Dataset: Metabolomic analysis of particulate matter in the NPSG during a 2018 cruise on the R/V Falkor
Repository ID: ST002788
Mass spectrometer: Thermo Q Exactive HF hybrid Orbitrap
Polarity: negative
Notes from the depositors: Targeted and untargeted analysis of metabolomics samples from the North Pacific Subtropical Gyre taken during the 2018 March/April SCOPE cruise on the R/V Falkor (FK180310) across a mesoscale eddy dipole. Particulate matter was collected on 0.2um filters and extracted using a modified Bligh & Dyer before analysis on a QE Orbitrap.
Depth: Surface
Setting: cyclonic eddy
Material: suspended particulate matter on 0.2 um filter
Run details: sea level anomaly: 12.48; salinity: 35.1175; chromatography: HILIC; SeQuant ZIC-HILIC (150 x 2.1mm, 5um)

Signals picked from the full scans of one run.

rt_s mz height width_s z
8 61.987 2.0e7 5 -
8 85.998 1.6e7 4 -
8 283.264 6.7e6 4 1
8 255.233 5.1e6 16 1
8 96.959 1.1e6 5 -
9 116.927 1.2e7 8 -
9 117.927 1.3e6 5 -
9 80.964 8.4e5 28 -
9 194.905 3.1e6 11 -
10 60.008 1.7e6 208 1
10 61.002 7.4e5 9 -
11 60.983 8.9e5 7 -
13 60.983 1.2e6 22 -
16 106.040 7.3e6 5 -
16 132.056 1.4e6 4 -
22 91.029 7.8e5 6 -
23 60.992 5.9e8 487 -
23 106.040 6.7e6 6 -
23 107.035 2.8e6 5 -
23 132.056 1.6e6 5 -
23 120.056 7.8e5 6 -
27 106.040 6.8e6 4 -
27 83.024 2.0e6 6 -
27 107.035 1.7e6 4 -
27 109.040 1.4e6 4 -
27 91.029 1.1e6 4 -
27 60.967 8.2e5 11 -
27 82.040 7.6e5 6 -
27 61.017 7.1e5 11 -
27 65.013 6.8e5 5 -
29 60.983 1.1e6 7 -
33 60.983 1.2e6 11 -
34 61.001 9.2e5 14 -
36 62.996 6.5e6 486 -
36 61.115 7.4e5 22 -
36 60.869 7.3e5 8 -
47 107.035 1.3e6 4 -
47 60.983 1.1e6 6 -
47 132.056 9.4e5 6 -
62 116.927 1.4e6 31 -
66 132.056 1.2e6 11 -
66 145.051 9.5e5 11 -
67 107.035 2.0e6 16 -
67 91.029 9.0e5 12 -
68 106.040 7.3e6 16 1
68 109.040 1.4e6 16 -
73 61.001 1.1e6 4 -
75 61.017 6.7e5 6 -
75 60.869 6.9e5 13 -
86 76.969 1.1e6 461 -
86 199.170 8.3e5 404 -
87 325.184 6.8e5 8 -
88 311.169 8.9e5 8 1
89 60.983 1.2e6 17 -
90 156.012 2.1e6 485 -
93 132.056 7.0e5 21 -
97 212.075 3.0e7 15 1
100 157.123 1.5e6 8 -
103 60.983 1.1e6 22 -
105 143.107 9.2e5 12 -
117 106.040 5.1e6 5 1
117 107.035 1.3e6 5 -
117 109.040 1.1e6 11 -
117 132.056 9.5e5 9 -
120 87.008 6.8e5 70 -
121 115.075 1.7e6 6 1
122 277.129 1.8e6 45 1
122 289.130 1.1e6 16 1
122 259.119 8.6e5 126 -
122 215.092 6.9e5 420 -
123 245.103 6.8e5 8 -
124 203.092 8.7e5 11 -
126 205.071 1.2e6 168 -
126 60.983 1.1e6 11 -
127 60.967 1.1e6 6 -
127 61.017 7.4e5 6 -
128 166.054 7.0e5 464 -
135 161.081 7.6e5 136 -
136 74.993 1.7e6 78 -
138 61.001 1.1e6 85 -
140 91.021 1.4e6 26 -
140 60.983 1.1e6 5 -
146 60.982 9.1e5 5 -
148 106.040 3.7e6 9 -
148 107.035 1.2e6 8 -
148 132.056 7.8e5 8 -
150 60.983 1.0e6 5 -
153 60.983 1.1e6 7 -
162 129.060 2.6e6 20 1
162 60.983 1.1e6 5 -
163 124.990 8.7e5 18 -
164 106.040 6.1e6 5 1
164 83.024 2.5e6 5 -
164 107.035 1.7e6 5 -
164 109.040 1.4e6 6 -
164 132.056 9.3e5 5 -
164 91.029 9.1e5 4 -
170 61.001 1.0e6 6 -
175 60.983 1.1e6 6 -
177 337.906 1.5e6 181 -
